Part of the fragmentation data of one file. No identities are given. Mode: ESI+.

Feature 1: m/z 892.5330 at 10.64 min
mz,I(rel)
105.069,312
105.070,999
105.072,887
107.080,337
117.089,320
121.066,329
131.086,399
133.083,358
133.089,541
892.539,716

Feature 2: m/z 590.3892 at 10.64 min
mz,I(rel)
101.057,657
111.048,390
115.041,421
122.071,412
177.127,421
177.129,394
207.101,574
441.323,999
445.252,390
477.241,473

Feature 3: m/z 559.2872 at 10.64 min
mz,I(rel)
101.061,93
126.945,70
142.938,87
331.193,77
448.175,103
541.396,77
559.283,171
559.287,347
559.290,999
559.294,629

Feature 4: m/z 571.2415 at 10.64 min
mz,I(rel)
162.991,166
207.015,119
468.113,141
491.052,133
491.287,350
509.177,181
518.235,161
537.070,150
571.242,508
571.249,999

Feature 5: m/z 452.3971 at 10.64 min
mz,I(rel)
239.150,924
239.152,999
239.157,320
435.368,577
435.371,301
435.374,844
435.377,400
436.374,341
436.377,323
452.400,316

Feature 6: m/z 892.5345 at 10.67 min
mz,I(rel)
105.070,215
105.072,999
105.074,188
121.064,251
133.089,864
133.094,177
149.102,193
325.198,204
554.286,185
655.331,190

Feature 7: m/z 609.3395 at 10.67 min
mz,I(rel)
100.079,70
103.039,49
105.072,36
458.687,88
553.271,31
572.095,38
609.335,166
609.339,216
609.342,395
609.346,999

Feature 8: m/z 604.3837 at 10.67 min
mz,I(rel)
121.068,219
163.078,559
177.129,999
207.105,463
207.110,225
263.168,968
264.171,227
475.238,225
476.230,223
604.387,952

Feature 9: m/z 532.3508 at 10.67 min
mz,I(rel)
435.348,180
435.368,866
435.371,999
435.374,385
436.371,220
436.374,196
452.393,427
452.396,162
452.400,515
515.357,193

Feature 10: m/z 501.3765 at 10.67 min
mz,I(rel)
102.128,94
115.967,35
315.205,80
393.339,100
438.224,104
501.373,136
501.376,487
501.380,999

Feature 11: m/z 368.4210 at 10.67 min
mz,I(rel)
117.072,278
200.241,263
229.197,237
268.296,148
368.426,999

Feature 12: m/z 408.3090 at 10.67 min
mz,I(rel)
195.124,451
221.175,471
221.177,669
221.180,999
248.165,400
250.178,989
250.183,535
250.186,471
266.173,394
406.297,464

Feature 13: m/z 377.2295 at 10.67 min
mz,I(rel)
100.072,93
151.100,62
156.141,999
179.097,68
295.198,67
322.241,68
332.292,92
335.295,80
337.327,88
361.311,68

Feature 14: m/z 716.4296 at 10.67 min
mz,I(rel)
105.070,965
105.074,391
129.094,366
352.902,301
389.737,318
448.777,355
571.370,335
706.811,386
716.431,332
716.435,999

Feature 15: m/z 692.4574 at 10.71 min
mz,I(rel)
102.068,346
133.089,999
134.090,462
239.138,365
415.251,381
417.735,446
467.539,394
546.996,320
670.430,340
688.210,401

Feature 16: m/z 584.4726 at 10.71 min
mz,I(rel)
111.044,395
441.323,429
441.326,521
523.417,999
523.424,638
524.426,435
545.401,391
545.404,934
546.409,480
584.472,579

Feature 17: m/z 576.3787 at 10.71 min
mz,I(rel)
111.121,75
124.992,57
133.085,103
133.089,185
479.388,160
479.398,346
480.398,146
496.424,999
497.425,364
497.435,115

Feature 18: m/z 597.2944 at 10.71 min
mz,I(rel)
101.060,63
101.061,65
143.004,65
173.118,85
517.350,121
518.354,63
518.361,111
597.294,460
597.298,349
597.302,999

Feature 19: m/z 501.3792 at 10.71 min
mz,I(rel)
115.963,46
131.950,57
148.990,40
209.093,43
327.253,53
398.139,40
501.373,175
501.376,592
501.380,999
501.384,284

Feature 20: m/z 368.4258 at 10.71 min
mz,I(rel)
197.202,18
198.189,35
199.193,39
368.423,127
368.426,820
368.429,999

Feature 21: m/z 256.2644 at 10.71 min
mz,I(rel)
163.147,30
256.261,396
256.264,175
256.266,999

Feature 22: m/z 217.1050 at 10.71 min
mz,I(rel)
122.904,265
123.026,113
133.934,214
135.924,109
135.928,196
217.105,999
217.107,530

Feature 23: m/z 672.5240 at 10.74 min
mz,I(rel)
95.087,241
133.087,465
177.115,270
349.245,244
459.276,413
655.501,403
672.518,504
672.522,433
672.526,999
672.530,534

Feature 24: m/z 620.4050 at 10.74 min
mz,I(rel)
523.424,136
540.441,204
540.444,475
540.448,999
540.452,575
540.455,178
541.448,144
541.451,207
541.455,164
541.459,145

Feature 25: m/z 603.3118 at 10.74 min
mz,I(rel)
103.041,64
106.074,113
123.082,116
277.180,85
582.342,61
589.430,63
603.307,167
603.311,146
603.315,465
603.319,999

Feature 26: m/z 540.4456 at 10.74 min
mz,I(rel)
127.151,217
133.087,165
516.251,179
523.410,171
523.421,257
523.424,999
523.432,309
524.423,257
524.430,246
540.452,330

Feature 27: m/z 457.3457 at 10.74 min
mz,I(rel)
142.957,180
188.074,193
315.177,313
357.154,175
377.167,231
393.336,165
433.250,216
457.341,371
457.347,618
457.351,999

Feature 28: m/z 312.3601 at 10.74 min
mz,I(rel)
312.356,177
312.361,553
312.364,999
312.367,872
312.370,286

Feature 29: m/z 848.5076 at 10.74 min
mz,I(rel)
102.028,448
105.070,999
105.072,589
105.074,421
121.064,621
133.087,923
133.089,783
147.080,421
848.505,816
848.519,788

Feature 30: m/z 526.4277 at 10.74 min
mz,I(rel)
97.102,492
143.087,349
181.088,376
311.128,376
326.185,390
327.202,455
327.205,999
327.208,460
328.215,321
509.412,479

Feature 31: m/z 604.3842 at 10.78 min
mz,I(rel)
121.066,432
163.076,556
177.129,419
177.132,816
263.165,517
263.170,722
475.231,545
475.238,671
604.383,525
604.391,999

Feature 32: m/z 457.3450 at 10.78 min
mz,I(rel)
109.101,167
121.068,96
127.116,105
165.094,100
196.063,125
316.188,97
383.160,101
406.172,133
457.347,585
457.351,999

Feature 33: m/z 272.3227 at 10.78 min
mz,I(rel)
102.130,52
103.132,48
185.212,61
186.222,130
187.226,136
272.326,999

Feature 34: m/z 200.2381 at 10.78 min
mz,I(rel)
116.146,78
117.147,19
200.241,999

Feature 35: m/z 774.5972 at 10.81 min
mz,I(rel)
127.151,214
133.085,217
133.089,241
177.115,222
253.219,217
677.482,214
774.587,222
774.600,999
774.604,281
774.609,376

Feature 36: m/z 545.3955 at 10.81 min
mz,I(rel)
195.060,283
208.144,207
466.378,136
466.391,139
511.404,252
529.367,113
529.374,139
543.395,113
545.397,307
545.401,999

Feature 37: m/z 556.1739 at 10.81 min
mz,I(rel)
223.066,133
223.069,196
371.103,363
371.106,999
372.102,174
372.105,192
372.108,162
373.103,471
373.106,135
374.102,108

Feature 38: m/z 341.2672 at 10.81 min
mz,I(rel)
120.092,171
133.069,179
236.141,310
261.131,999
307.232,302
341.268,205
341.271,377

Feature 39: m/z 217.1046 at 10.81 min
mz,I(rel)
135.928,92
135.930,97
217.107,999

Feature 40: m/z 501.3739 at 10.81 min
mz,I(rel)
117.105,363
118.088,385
265.985,411
379.165,999
379.168,369
382.174,390
420.183,470
420.190,614
421.204,369
447.031,358

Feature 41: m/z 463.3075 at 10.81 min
mz,I(rel)
97.992,303
150.140,265
199.084,350
211.134,440
283.208,241
422.207,298
423.152,275
461.364,260
463.304,999
463.308,606

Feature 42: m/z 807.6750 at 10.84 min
mz,I(rel)
130.159,180
171.101,161
551.429,169
551.433,999
551.436,310
551.440,495
551.444,308
551.448,169
552.439,310
552.442,237

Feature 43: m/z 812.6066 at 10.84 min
mz,I(rel)
101.061,999
102.061,69
173.121,246
245.172,66
245.180,64
246.178,83
317.231,95
510.154,47
677.490,50
812.606,168

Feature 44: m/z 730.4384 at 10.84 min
mz,I(rel)
629.506,22
633.457,999
634.456,132
634.464,235
635.468,34
713.405,33
714.419,24

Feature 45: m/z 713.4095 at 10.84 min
mz,I(rel)
589.430,305
633.438,298
633.449,999
633.453,976
633.461,357
634.452,347
634.460,503
634.464,243
635.460,344
635.468,260

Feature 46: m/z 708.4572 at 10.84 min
mz,I(rel)
133.087,185
133.089,102
628.496,322
628.500,679
628.503,999
628.507,390
629.502,251
629.506,492
629.510,155
629.514,99

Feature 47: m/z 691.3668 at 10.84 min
mz,I(rel)
133.087,25
133.094,22
239.094,26
337.170,13
407.278,20
592.450,17
593.004,13
691.368,999
691.372,479
691.377,442

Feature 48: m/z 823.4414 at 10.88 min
mz,I(rel)
105.072,127
105.074,247
744.554,114
821.496,132
823.431,433
823.435,433
823.440,321
823.444,396
823.449,999
823.453,751

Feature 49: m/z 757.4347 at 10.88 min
mz,I(rel)
173.100,283
177.094,527
427.229,393
633.449,234
633.461,219
677.453,283
677.482,999
678.477,378
678.490,517
703.286,348

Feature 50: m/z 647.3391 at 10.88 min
mz,I(rel)
121.066,123
125.098,153
258.167,172
429.250,159
588.360,114
647.330,206
647.334,178
647.338,264
647.342,999
647.346,743

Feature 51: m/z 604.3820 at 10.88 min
mz,I(rel)
121.066,554
163.078,218
177.132,999
207.101,280
263.170,637
475.234,491
475.241,231
531.296,317
531.303,197
604.387,946

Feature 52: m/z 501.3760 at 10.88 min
mz,I(rel)
102.125,352
128.078,306
158.904,314
191.110,314
405.192,295
419.134,325
501.369,337
501.376,452
501.380,999
501.384,356

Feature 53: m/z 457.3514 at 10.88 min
mz,I(rel)
136.923,278
170.005,370
369.200,234
411.252,312
418.200,292
439.376,268
441.316,278
457.347,999
457.351,872
457.358,317

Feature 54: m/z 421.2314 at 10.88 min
mz,I(rel)
101.060,109
167.998,102
276.084,103
309.135,113
322.153,89
341.204,92
357.286,102
421.230,445
421.233,999
421.237,811

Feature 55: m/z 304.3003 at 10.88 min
mz,I(rel)
213.121,51
257.251,18
304.301,345
304.303,999

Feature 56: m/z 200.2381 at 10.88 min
mz,I(rel)
114.128,20
116.144,62
116.146,55
116.147,12
117.146,15
200.238,647
200.241,999

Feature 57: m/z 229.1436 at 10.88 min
mz,I(rel)
97.997,176
152.117,250
156.139,247
166.052,199
229.142,202
229.144,999

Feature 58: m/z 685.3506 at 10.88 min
mz,I(rel)
100.074,383
105.072,450
107.087,481
356.966,694
589.430,383
589.434,740
589.438,440
590.428,616
685.352,999
685.356,399

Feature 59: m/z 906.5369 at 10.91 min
mz,I(rel)
131.086,257
809.550,549
809.564,683
809.577,980
810.544,631
810.571,999
811.557,245
889.510,521
889.520,426
891.529,260

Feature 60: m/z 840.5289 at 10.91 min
mz,I(rel)
113.136,306
133.087,999
134.092,255
760.577,360
760.581,733
760.585,815
760.590,642
760.594,450
761.579,266
761.584,258

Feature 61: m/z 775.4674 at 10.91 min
mz,I(rel)
592.361,301
677.477,494
677.482,999
677.486,637
677.490,450
677.494,379
678.473,664
678.486,369
678.490,806
757.438,295

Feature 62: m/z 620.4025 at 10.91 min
mz,I(rel)
117.091,256
163.074,215
427.301,198
476.279,210
540.433,265
540.441,270
540.444,999
540.448,553
540.455,654
569.128,290

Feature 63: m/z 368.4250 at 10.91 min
mz,I(rel)
198.184,52
368.423,272
368.426,528
368.429,999

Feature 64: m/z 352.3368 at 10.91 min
mz,I(rel)
99.063,512
99.120,364
127.096,339
127.112,381
213.213,313
311.315,999
312.319,402
329.320,491
329.332,415
329.335,305

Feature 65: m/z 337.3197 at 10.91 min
mz,I(rel)
95.088,346
109.101,448
200.247,346
294.314,384
301.254,371
303.304,282
303.312,538
319.309,224
337.321,999
337.324,723

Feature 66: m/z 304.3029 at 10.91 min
mz,I(rel)
212.238,46
212.240,53
304.301,999
304.303,692
304.306,157

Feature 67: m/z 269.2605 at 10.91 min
mz,I(rel)
100.112,140
100.114,139
102.128,335
102.132,263
114.130,163
115.135,123
186.224,999
186.226,358
233.227,96
269.263,159

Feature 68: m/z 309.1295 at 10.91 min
mz,I(rel)
120.058,148
153.001,162
209.050,214
225.015,181
225.860,169
227.061,191
292.063,187
309.127,158
309.130,177
309.133,999

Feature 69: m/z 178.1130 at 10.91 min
mz,I(rel)
108.082,883
121.094,736
130.067,926
133.105,999
134.093,810
135.120,442
136.092,778
140.895,578
161.098,799
163.076,116

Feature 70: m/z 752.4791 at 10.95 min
mz,I(rel)
133.087,516
133.089,267
135.093,225
672.522,475
672.526,999
672.530,331
673.526,395
673.531,339
673.539,212
674.540,246

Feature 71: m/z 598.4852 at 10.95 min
mz,I(rel)
133.089,717
177.108,336
200.238,632
241.111,262
483.364,286
581.466,626
581.473,303
598.484,468
598.488,642
598.492,999

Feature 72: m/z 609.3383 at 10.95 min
mz,I(rel)
102.069,34
133.092,29
135.047,27
153.105,32
164.926,31
177.134,36
241.158,41
609.339,550
609.342,999
609.346,217

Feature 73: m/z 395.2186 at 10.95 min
mz,I(rel)
98.963,273
126.968,408
126.970,350
130.961,205
133.087,256
156.983,216
313.169,999
313.172,730
313.175,435
315.163,260

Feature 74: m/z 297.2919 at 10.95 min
mz,I(rel)
109.113,167
186.228,197
257.244,141
297.290,394
297.293,999

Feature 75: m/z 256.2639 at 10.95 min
mz,I(rel)
102.092,508
111.081,301
256.264,592
256.266,999

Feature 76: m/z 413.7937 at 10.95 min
mz,I(rel)
114.032,813
189.036,871
275.937,314
276.940,128
326.805,256
326.819,674
332.782,511
372.700,558
384.129,999

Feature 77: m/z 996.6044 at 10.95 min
mz,I(rel)
105.069,295
105.080,481
109.103,404
131.073,533
133.085,378
133.087,999
133.089,326
133.091,461
223.106,342
402.956,352

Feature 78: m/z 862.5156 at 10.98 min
mz,I(rel)
105.072,283
133.089,545
483.260,345
765.531,883
765.540,999
765.544,668
765.549,345
765.553,309
766.546,904
846.499,301

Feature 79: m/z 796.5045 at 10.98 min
mz,I(rel)
101.061,601
133.087,999
133.089,885
196.216,355
702.536,298
716.549,360
716.553,497
716.566,729
717.565,455
717.831,260

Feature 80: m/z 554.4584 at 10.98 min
mz,I(rel)
133.087,340
177.113,232
537.433,343
537.436,308
537.440,812
537.444,501
538.440,429
554.457,279
554.461,637
554.465,999

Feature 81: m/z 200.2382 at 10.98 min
mz,I(rel)
114.128,12
114.130,19
116.144,100
116.146,101
116.147,20
117.147,12
200.238,999
200.241,794

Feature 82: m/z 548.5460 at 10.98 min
mz,I(rel)
294.319,175
548.553,999

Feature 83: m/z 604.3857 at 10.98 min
mz,I(rel)
133.089,851
177.132,613
239.140,581
308.189,592
326.196,666
476.251,518
577.855,608
604.379,602
604.387,629
604.391,999

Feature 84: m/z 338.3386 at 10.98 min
mz,I(rel)
95.082,999
290.213,133

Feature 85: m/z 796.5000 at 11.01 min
mz,I(rel)
101.060,361
101.061,547
133.089,853
173.118,740
716.549,525
716.553,999
716.557,354
716.566,441
717.556,346
717.565,579

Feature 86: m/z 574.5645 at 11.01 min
mz,I(rel)
267.280,115
270.322,31
270.332,85
574.566,999
574.570,460

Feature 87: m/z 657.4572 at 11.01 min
mz,I(rel)
125.102,302
143.076,227
399.190,151
427.212,189
459.286,280
470.328,372
657.449,255
657.453,999
657.457,731
657.465,533

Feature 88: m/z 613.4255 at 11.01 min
mz,I(rel)
95.085,132
102.127,131
143.076,129
185.085,148
343.212,146
359.167,162
415.261,160
613.422,258
613.426,256
613.430,999

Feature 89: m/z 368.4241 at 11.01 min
mz,I(rel)
368.420,242
368.423,404
368.426,999
368.429,398
368.432,393
368.435,201

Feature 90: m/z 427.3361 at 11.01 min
mz,I(rel)
98.986,292
103.959,383
132.932,461
385.183,201
386.182,461
399.363,255
409.338,338
427.337,365
427.340,999

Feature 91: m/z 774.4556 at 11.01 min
mz,I(rel)
394.421,346
614.393,281
677.473,545
677.482,561
677.486,448
677.494,535
678.457,448
678.477,632
678.490,999
757.455,470

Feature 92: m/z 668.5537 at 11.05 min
mz,I(rel)
157.142,154
228.272,160
243.288,122
270.311,368
270.317,190
270.319,999
270.322,619
270.324,216
271.320,261
271.323,400

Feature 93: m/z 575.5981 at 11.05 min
mz,I(rel)
270.314,305
270.319,999
270.324,310
271.318,128
271.323,167
272.329,81

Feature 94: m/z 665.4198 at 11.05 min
mz,I(rel)
99.118,246
133.087,258
133.089,246
200.107,240
584.465,381
584.468,298
584.472,369
584.476,839
665.422,387
665.427,999

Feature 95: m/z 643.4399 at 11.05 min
mz,I(rel)
95.087,467
97.102,606
97.104,828
125.098,999
415.239,781
455.339,458
455.342,638
456.341,435
624.279,481
625.429,476

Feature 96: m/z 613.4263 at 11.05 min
mz,I(rel)
111.081,110
157.090,260
416.270,104
441.323,143
469.355,108
469.358,102
613.422,156
613.426,137
613.430,814
613.433,999

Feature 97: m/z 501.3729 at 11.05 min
mz,I(rel)
95.051,236
222.991,268
383.157,250
459.465,191
460.238,250
485.354,232
486.371,381
499.305,182
501.376,636
501.380,999

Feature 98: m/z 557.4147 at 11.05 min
mz,I(rel)
243.152,381
548.905,999
548.908,419
549.405,304
549.408,247
549.901,275
551.373,256
551.381,279
557.412,265
557.420,340

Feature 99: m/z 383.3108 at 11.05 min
mz,I(rel)
107.075,45
113.134,32
142.940,56
209.226,45
227.127,35
305.247,59
348.295,50
383.309,233
383.312,371
383.315,999

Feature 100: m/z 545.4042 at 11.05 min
mz,I(rel)
133.089,418
189.092,386
299.219,391
301.133,380
464.108,402
481.064,445
486.179,331
545.401,999
545.404,994
545.412,977

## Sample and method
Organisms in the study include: Penicillium atramentosum, Vibrio cholerae O1 biovar El Tor
Instrument: timsTOF fleX
Preparation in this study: LC-TIMS-MS/MS and MALDI-TIMS-qTOF imaging on a timsTOF fleX; samples at 1 mg/mL in methanol.
This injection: method: timsTOF fleX
Project: TIMSCONVERT Raw Data LC-TIMS-MS/MS MALDI-TIMS-qTOF-DD MAALDI-TIMS-qTOF-IMS
Tags: timsconvert, penicillium, vibrio cholerae
Accession: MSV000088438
